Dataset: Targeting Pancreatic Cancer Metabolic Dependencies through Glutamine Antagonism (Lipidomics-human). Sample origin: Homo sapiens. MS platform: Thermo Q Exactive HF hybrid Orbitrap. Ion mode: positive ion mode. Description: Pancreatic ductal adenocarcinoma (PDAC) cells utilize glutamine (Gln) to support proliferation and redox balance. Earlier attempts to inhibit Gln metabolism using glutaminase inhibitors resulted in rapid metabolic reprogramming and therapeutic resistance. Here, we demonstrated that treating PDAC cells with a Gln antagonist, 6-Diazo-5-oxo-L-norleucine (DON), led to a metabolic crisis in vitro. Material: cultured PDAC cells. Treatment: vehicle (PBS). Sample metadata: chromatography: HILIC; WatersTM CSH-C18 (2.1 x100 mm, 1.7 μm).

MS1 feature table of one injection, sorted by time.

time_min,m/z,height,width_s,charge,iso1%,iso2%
12.48,116.0638,4.3e4,52,-,-,-
12.51,192.0326,1.2e5,18,-,-,-
12.51,108.0560,6.8e4,53,-,-,-
12.51,146.0271,4.9e4,19,-,-,-
12.53,165.0506,3.3e4,8,-,-,-
12.53,165.1272,3.3e4,8,-,-,-
12.53,77.7659,2.9e4,22,-,-,-
12.55,156.1126,5.6e4,7,-,-,-
12.55,123.0657,3.0e4,8,-,-,-
12.55,123.0165,2.7e4,8,-,-,-
12.55,97.9748,2.5e4,8,-,-,-
12.55,77.7431,2.3e4,17,-,-,-
12.58,121.5139,3.0e4,12,-,-,-
12.60,761.0318,2.3e4,10,-,-,-
12.63,123.0157,3.4e4,23,-,-,-
12.63,138.9883,3.2e4,22,-,-,-
12.63,97.9742,3.1e4,23,-,-,-
12.65,77.7666,2.2e4,10,-,-,-
12.67,100.0248,7.4e4,47,-,-,-
12.67,761.2824,4.3e4,30,2,73,-
12.69,761.5324,4.8e4,36,-,-,-
12.69,870.8940,4.1e4,10,-,-,-
12.69,116.1185,3.5e4,18,-,-,-
12.72,162.9293,5.1e4,62,-,-,-
12.72,164.0911,2.8e4,19,-,-,-
12.72,118.0666,2.0e4,11,-,-,-
12.74,195.9745,5.2e4,56,-,-,-
12.74,869.6070,3.9e4,34,-,-,-
12.74,77.7429,2.3e4,22,-,-,-
12.76,155.9820,1.7e5,60,1,9,-
12.76,121.4691,3.1e4,21,-,-,-
12.76,202.9216,2.2e4,41,-,-,-
12.76,121.4913,2.1e4,18,-,-,-
12.78,96.9579,1.1e5,66,-,-,-
12.78,137.9840,8.6e4,63,-,-,-
12.78,869.7501,8.2e4,39,1,51,-
12.78,870.4648,7.0e4,39,-,-,-
12.78,870.6076,5.7e4,25,-,-,-
12.78,761.1575,3.8e4,22,2,89,-
12.78,761.4082,3.5e4,56,-,-,-
